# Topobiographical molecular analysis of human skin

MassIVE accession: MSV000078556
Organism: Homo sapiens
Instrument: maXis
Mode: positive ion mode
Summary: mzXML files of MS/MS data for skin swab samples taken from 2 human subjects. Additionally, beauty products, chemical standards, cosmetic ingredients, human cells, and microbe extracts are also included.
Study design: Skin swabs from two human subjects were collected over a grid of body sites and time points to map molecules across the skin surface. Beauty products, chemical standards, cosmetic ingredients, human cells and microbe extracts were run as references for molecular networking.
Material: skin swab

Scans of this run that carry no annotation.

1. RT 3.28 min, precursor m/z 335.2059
123.042 43
131.085 36
149.058 100
150.061 46
151.062 36
155.102 36
299.202 46
300.203 35
317.208 50
333.119 34

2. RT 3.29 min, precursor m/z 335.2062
106.035 26
113.057 20
149.058 100
150.061 64
163.069 21
195.047 31
299.149 64
299.201 21
333.130 23
333.163 24

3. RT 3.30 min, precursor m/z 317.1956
105.031 42
106.035 9
149.059 100
150.061 15
155.107 8
161.090 7
177.091 21
253.119 9
281.139 8
299.147 8

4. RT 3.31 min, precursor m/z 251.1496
112.118 69
127.073 91
137.133 71
142.979 74
206.094 97
219.100 71
229.109 74
233.152 86
249.105 83
249.145 100

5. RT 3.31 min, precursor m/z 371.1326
167.068 100
175.075 31
187.076 21
191.082 15
209.092 20
281.111 27
310.109 17
321.112 18
341.135 40
342.143 17

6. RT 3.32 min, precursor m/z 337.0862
149.060 8
151.035 9
152.099 8
184.074 8
235.097 9
256.085 9
277.080 9
278.104 11
279.112 12
335.180 100

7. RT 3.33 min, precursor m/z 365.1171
109.101 47
234.121 53
243.097 53
251.120 100
260.020 48
291.156 66
293.132 93
309.166 83
363.171 64
363.205 48

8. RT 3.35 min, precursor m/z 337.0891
133.027 9
151.064 8
219.018 9
269.113 9
296.043 9
296.186 9
303.155 9
321.165 12
335.096 9
335.180 100

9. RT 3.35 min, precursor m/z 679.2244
243.097 4
299.150 4
335.177 7
337.102 62
337.195 5
338.104 15
365.133 100
366.134 20
367.207 8
677.353 8

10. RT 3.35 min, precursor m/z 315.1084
105.032 26
149.058 100
150.062 11
177.089 20
211.074 7
212.076 7
279.137 50
280.140 19
297.148 7
313.157 7

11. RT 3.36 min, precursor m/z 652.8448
267.027 4
311.146 7
337.102 100
338.106 22
365.134 5
641.891 10
644.362 7
644.865 7
650.391 8
650.891 11

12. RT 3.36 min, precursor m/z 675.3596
149.057 13
163.076 8
332.144 7
335.178 8
337.101 53
343.144 7
365.133 100
366.133 12
672.910 6
673.414 9

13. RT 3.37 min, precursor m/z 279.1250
105.032 70
128.064 35
161.053 24
198.096 25
199.075 39
211.072 100
225.087 65
232.165 34
237.090 71
244.048 25

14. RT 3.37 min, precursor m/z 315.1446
105.032 62
149.059 100
150.061 14
177.088 25
211.073 34
225.091 16
241.082 14
279.136 95
280.139 32
297.145 14

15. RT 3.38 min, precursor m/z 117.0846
75.768 100
85.609 100
89.060 78
90.646 91
109.810 100

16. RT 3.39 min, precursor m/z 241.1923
123.117 90
145.115 31
148.090 30
163.072 45
193.080 39
221.113 41
225.144 43
239.088 100
239.118 43
239.168 39

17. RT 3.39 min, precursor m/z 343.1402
105.031 39
106.035 7
107.038 3
125.096 4
163.073 100
164.076 21
181.052 3
289.136 3
293.203 3
341.160 4

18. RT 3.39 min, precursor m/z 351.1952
106.034 70
145.093 52
209.070 57
235.094 100
289.130 71
293.138 54
307.132 57
333.198 57
349.154 61
349.194 81

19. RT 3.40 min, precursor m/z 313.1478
105.032 23
106.036 3
137.096 3
149.058 100
150.060 6
177.090 13
183.094 3
275.196 4
279.155 3
311.179 3

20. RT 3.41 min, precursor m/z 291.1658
101.057 15
109.099 16
111.042 15
129.052 41
135.079 16
149.092 16
201.110 100
219.138 19
273.166 65
289.134 15

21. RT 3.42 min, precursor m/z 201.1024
101.058 56
111.042 100
112.047 10
129.053 78
130.055 6
137.094 7
147.061 6
155.103 11
183.101 11
199.124 5

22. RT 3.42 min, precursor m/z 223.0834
105.032 100
106.039 64
107.085 78
125.089 67
132.972 67
149.022 75
155.106 81
181.031 78
197.013 64
207.029 69

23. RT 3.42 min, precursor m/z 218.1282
105.033 8
111.042 12
113.050 6
129.052 37
147.074 9
173.080 8
178.060 7
183.102 13
201.110 100
202.113 21

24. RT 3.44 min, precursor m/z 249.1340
159.138 71
167.110 71
185.065 91
191.110 71
208.077 76
231.135 100
232.076 71
233.070 68
240.055 94
240.120 68

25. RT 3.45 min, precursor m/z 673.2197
125.057 18
151.038 92
163.074 26
181.047 48
189.091 12
313.090 100
314.090 20
315.121 19
327.154 17
343.148 17

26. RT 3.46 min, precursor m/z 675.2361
151.037 100
152.041 11
163.072 10
169.048 16
295.075 8
313.089 81
314.092 9
327.159 10
337.100 25
365.134 62

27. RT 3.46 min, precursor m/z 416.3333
98.094 100
105.072 49
116.050 32
118.072 31
147.117 31
149.022 36
172.114 31
253.170 31
361.234 32
401.219 83

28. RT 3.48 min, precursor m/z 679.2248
105.068 5
227.158 5
239.169 5
335.182 7
337.102 60
338.106 11
363.175 5
365.134 100
366.135 37
367.132 6

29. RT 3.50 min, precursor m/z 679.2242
327.170 3
335.184 5
336.176 4
337.103 68
338.105 14
339.105 3
365.134 100
366.137 30
368.163 4
426.018 3

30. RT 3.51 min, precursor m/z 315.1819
105.032 19
106.036 5
129.062 6
149.058 100
150.061 10
151.065 4
177.090 23
178.091 4
229.085 5
313.159 6

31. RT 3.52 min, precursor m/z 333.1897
105.032 22
106.032 6
107.085 4
111.078 4
142.075 4
149.058 100
150.062 17
279.166 6
297.185 13
315.194 7

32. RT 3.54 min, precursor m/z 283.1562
107.048 100
108.050 19
133.064 8
147.077 7
161.093 6
183.100 6
189.124 19
190.129 9
243.232 6
281.148 8

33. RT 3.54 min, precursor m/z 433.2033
107.048 45
131.048 31
173.058 16
187.109 21
307.167 100
308.170 22
349.178 29
350.178 15
361.177 26
379.185 16

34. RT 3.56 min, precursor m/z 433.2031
107.048 46
129.069 19
131.048 16
187.109 29
189.122 16
307.165 100
308.171 22
349.178 22
361.176 43
379.187 19

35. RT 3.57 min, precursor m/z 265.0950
115.051 19
128.060 14
145.061 22
173.058 62
190.059 41
203.067 26
205.084 100
206.088 22
217.084 59
235.096 12

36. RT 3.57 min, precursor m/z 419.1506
145.063 25
167.068 30
173.058 24
190.060 19
205.084 100
217.085 44
235.094 42
265.104 27
330.107 22
383.147 23

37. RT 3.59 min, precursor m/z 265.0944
115.051 26
145.063 46
147.044 20
173.057 70
190.060 45
203.072 23
205.083 100
206.086 25
217.084 53
235.091 20

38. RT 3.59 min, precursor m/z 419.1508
145.063 20
167.068 25
173.058 21
190.060 42
205.084 100
217.083 45
235.092 54
265.101 36
330.106 31
417.183 23

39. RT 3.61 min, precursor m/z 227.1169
95.084 11
121.101 12
135.079 12
135.115 51
145.101 22
149.057 21
163.109 100
164.110 11
181.120 51
209.115 69

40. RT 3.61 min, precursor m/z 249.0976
125.093 82
138.056 100
141.990 100
150.059 78
152.064 93
164.074 82
175.131 82
225.043 85
241.100 93
247.239 93

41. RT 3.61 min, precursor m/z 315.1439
105.033 35
106.035 8
107.047 26
108.051 7
133.062 21
149.058 100
150.061 15
177.088 12
277.125 7
313.160 14

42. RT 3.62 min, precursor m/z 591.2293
249.147 10
266.154 7
328.167 8
337.102 8
363.177 9
365.134 100
366.133 36
375.231 7
519.330 8
576.648 8

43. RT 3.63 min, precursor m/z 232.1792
105.031 16
106.084 100
108.092 9
127.110 12
154.095 8
171.136 44
214.177 12
215.021 13
217.102 12
218.116 10

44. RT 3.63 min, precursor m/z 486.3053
105.028 55
117.088 38
129.086 100
147.101 92
254.171 51
259.947 38
367.142 43
385.253 40
455.212 43
469.304 51

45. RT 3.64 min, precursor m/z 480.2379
107.046 36
108.050 5
133.062 6
189.127 16
195.119 5
283.167 100
284.169 21
285.173 5
301.175 4
349.180 4

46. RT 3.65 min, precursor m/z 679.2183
164.077 3
181.044 4
337.102 37
337.196 8
338.104 13
365.133 100
365.187 4
366.135 28
366.188 4
367.140 6

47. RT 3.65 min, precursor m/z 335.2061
105.033 56
109.063 50
149.058 100
150.061 90
151.091 44
161.079 38
166.079 38
220.031 39
299.196 71
317.210 74

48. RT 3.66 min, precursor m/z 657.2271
117.069 14
133.096 13
181.048 100
182.052 28
199.056 16
307.171 15
325.092 14
343.101 40
365.139 19
424.199 15

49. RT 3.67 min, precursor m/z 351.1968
151.094 42
184.074 26
225.058 34
305.667 26
327.159 29
333.205 41
333.286 26
335.211 37
349.164 39
349.195 100

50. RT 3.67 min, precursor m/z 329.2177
105.031 22
105.068 8
149.057 100
209.157 12
211.168 9
263.911 7
275.193 8
295.185 7
309.199 8
327.094 8

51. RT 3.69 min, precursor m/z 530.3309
109.099 47
129.088 65
133.085 84
147.102 100
173.116 58
191.129 58
217.080 94
279.175 52
349.214 69
492.152 84

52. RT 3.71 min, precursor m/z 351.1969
151.096 33
217.071 25
239.144 25
248.140 26
260.107 25
297.145 35
315.197 27
328.988 29
349.161 53
349.197 100

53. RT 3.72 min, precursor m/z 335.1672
105.032 43
106.036 36
149.059 100
150.060 60
272.917 31
286.138 38
295.137 32
333.136 40
333.161 46
333.219 38

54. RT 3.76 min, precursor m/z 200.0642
91.053 23
92.057 11
94.034 5
109.099 5
129.053 5
155.014 100
156.021 13
174.989 5
176.018 5
179.081 5

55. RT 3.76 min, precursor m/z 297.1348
177.087 53
189.069 37
199.072 35
211.073 62
223.074 33
237.089 88
251.105 32
257.245 34
279.135 100
280.139 56

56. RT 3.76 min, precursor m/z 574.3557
102.074 12
126.098 12
233.073 14
261.110 13
272.145 11
337.104 23
359.837 11
365.131 100
366.138 17
455.270 11

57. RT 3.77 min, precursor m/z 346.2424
105.032 28
151.111 18
163.073 36
164.076 33
211.168 52
212.169 17
275.196 37
293.207 50
311.218 100
312.223 16

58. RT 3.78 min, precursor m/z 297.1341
127.108 40
177.089 92
199.074 52
209.115 59
211.071 37
223.075 59
237.089 96
257.245 44
279.136 100
280.137 36

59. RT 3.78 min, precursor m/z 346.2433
105.031 17
149.094 19
155.104 12
163.072 27
164.076 28
211.169 37
293.209 54
294.216 12
311.219 100
327.187 16

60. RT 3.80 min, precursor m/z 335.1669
105.030 36
144.056 30
149.054 100
150.062 73
186.133 30
191.141 30
199.133 32
242.046 30
277.145 42
333.165 32

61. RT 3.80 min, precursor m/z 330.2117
105.031 23
107.087 6
149.058 100
155.108 5
163.115 5
209.114 49
210.118 6
277.176 8
295.188 47
296.189 15

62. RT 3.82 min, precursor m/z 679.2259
334.201 4
335.176 4
337.103 56
338.108 12
339.111 4
363.168 4
365.134 100
366.137 17
367.142 10
677.381 3

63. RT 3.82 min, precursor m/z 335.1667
99.042 28
105.032 54
106.035 28
149.059 79
150.061 100
152.060 31
161.138 37
248.015 29
316.110 29
333.201 39

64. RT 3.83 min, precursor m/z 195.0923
105.032 100
106.035 22
123.042 26
133.099 3
135.114 4
176.148 3
177.089 6
193.156 3

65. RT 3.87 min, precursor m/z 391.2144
157.082 10
175.092 9
203.126 13
213.110 17
217.142 18
231.119 28
245.137 10
355.209 22
373.219 100
374.223 26

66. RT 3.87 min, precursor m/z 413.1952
111.040 25
118.012 28
209.120 27
215.174 27
281.169 27
294.219 28
349.102 53
381.221 26
411.157 100
411.197 33

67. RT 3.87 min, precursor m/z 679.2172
119.081 4
157.095 4
177.109 4
255.151 4
337.103 39
338.104 13
365.133 100
366.139 29
367.213 5
448.268 4

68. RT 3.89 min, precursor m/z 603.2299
261.107 15
262.111 4
365.134 100
365.194 3
366.083 3
366.137 29
367.096 3
367.139 7
551.320 3
569.327 3

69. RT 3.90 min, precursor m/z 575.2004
261.108 24
262.110 6
333.168 3
337.101 100
338.105 19
339.112 3
365.135 5
366.143 4
408.684 3
575.203 4

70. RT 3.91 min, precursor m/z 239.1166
105.031 58
106.035 10
129.067 5
159.085 5
163.073 100
164.075 15
165.081 5
186.059 5
231.095 5
239.116 5

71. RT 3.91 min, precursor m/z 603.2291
105.032 7
177.107 7
209.047 7
229.118 7
261.108 13
262.108 7
285.164 6
365.134 100
366.135 31
367.137 17

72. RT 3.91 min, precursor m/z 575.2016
133.087 8
261.109 10
262.109 8
266.141 9
335.176 10
337.103 100
338.105 24
365.132 47
366.141 22
434.232 10

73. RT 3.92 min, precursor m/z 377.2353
125.094 19
137.093 12
143.106 22
199.127 13
217.141 71
359.240 100
360.242 24
361.241 14
375.172 12
377.232 15

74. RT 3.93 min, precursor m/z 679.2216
117.071 4
335.178 6
336.182 4
337.102 56
338.108 13
365.133 100
365.187 3
366.135 24
441.206 4
508.661 4

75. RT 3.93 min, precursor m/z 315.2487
105.031 24
149.058 100
150.060 22
177.089 22
178.091 6
212.199 98
213.202 20
299.191 6
313.163 9
313.211 6

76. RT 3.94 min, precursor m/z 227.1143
99.042 23
123.082 29
127.115 25
145.929 37
149.058 100
151.112 37
191.139 27
205.117 33
209.148 52
225.111 37

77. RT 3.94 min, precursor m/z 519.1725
111.078 73
120.091 76
123.045 79
210.012 79
221.053 76
285.090 82
412.463 91
498.499 100
502.278 76
517.227 79

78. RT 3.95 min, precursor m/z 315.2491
84.956 3
105.032 34
139.110 3
149.058 100
150.061 8
154.087 3
177.089 10
212.198 22
213.204 7
313.160 6

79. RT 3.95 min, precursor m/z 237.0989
105.031 63
109.101 14
122.057 6
163.074 100
164.076 13
191.053 6
193.058 6
202.172 7
216.091 6
219.148 18

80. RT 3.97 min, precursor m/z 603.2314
261.107 20
262.110 7
365.134 100
366.138 30
367.138 8
368.226 2
385.114 3
477.192 2

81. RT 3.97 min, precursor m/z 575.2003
171.081 3
217.080 3
261.107 29
262.109 8
287.101 3
337.102 100
337.200 3
338.105 13
339.100 5
358.077 5

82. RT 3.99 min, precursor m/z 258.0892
105.032 35
106.035 6
160.989 3
163.074 100
164.076 15
239.126 25
240.129 11

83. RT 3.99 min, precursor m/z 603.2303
261.106 15
262.115 5
365.134 100
366.136 24
367.139 4
491.248 2

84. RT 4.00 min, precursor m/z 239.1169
105.032 48
106.035 3
163.074 100
164.077 11

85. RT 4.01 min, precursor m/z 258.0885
105.032 54
106.035 6
163.074 100
163.105 4
164.076 13
184.171 4
191.140 4
236.098 3
239.126 51
240.128 21

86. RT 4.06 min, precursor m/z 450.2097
111.042 6
123.074 6
155.069 9
227.125 23
228.128 7
413.216 13
414.220 7
433.205 100
434.209 24
435.216 6

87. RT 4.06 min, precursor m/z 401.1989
125.093 100
157.083 55
171.098 45
213.110 96
227.128 69
239.206 40
245.141 44
369.238 40
383.206 56
387.234 73

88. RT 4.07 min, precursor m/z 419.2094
213.110 43
217.140 13
227.126 58
228.130 12
231.121 38
245.137 44
383.205 23
387.235 25
401.214 100
402.217 20

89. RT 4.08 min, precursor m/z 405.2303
143.108 12
163.073 15
171.100 29
189.113 14
217.141 90
227.125 24
245.137 90
369.226 39
387.235 100
388.239 29

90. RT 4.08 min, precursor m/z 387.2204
105.068 49
155.100 49
163.077 53
188.080 51
189.112 51
250.259 49
351.214 65
351.253 100
385.127 67
385.288 59

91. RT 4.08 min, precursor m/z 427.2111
99.044 60
107.081 100
135.039 81
168.088 54
209.115 56
249.037 58
261.119 54
275.115 54
310.108 60
395.241 67

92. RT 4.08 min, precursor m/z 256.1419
105.033 20
117.089 19
118.096 4
123.042 7
163.073 100
164.075 12
197.081 5
206.085 5
239.123 6
240.127 6

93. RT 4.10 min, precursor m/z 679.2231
129.071 4
138.096 4
260.158 4
337.102 43
338.103 10
353.231 7
365.132 100
366.138 20
367.133 6
368.144 4

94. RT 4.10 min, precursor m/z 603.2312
207.057 3
261.108 36
262.111 8
275.171 4
287.172 3
337.106 4
365.134 100
366.137 19
367.136 6
475.127 3

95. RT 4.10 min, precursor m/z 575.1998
121.059 7
143.113 5
259.092 8
261.107 45
262.113 7
337.102 100
338.105 25
339.107 10
365.134 15
366.134 6

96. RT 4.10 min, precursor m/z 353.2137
122.079 44
165.094 46
187.084 56
236.085 46
247.058 44
289.108 100
291.066 53
299.160 49
351.185 54
351.214 54

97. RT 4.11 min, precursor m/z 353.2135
178.996 17
197.143 17
224.108 20
254.190 17
289.109 28
291.045 17
301.110 19
314.309 18
319.239 17
351.213 100

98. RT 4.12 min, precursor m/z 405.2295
97.099 5
171.099 13
217.141 21
218.144 6
227.128 20
245.137 24
369.225 27
387.234 100
388.237 19
389.238 7

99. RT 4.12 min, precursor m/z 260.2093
88.077 10
106.084 22
129.069 12
161.007 11
162.060 13
191.066 11
194.107 11
199.168 100
207.140 11
214.059 11

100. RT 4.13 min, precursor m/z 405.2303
171.100 16
217.140 17
227.126 20
245.136 44
246.139 8
369.224 25
370.228 8
387.235 100
388.239 22
389.240 9
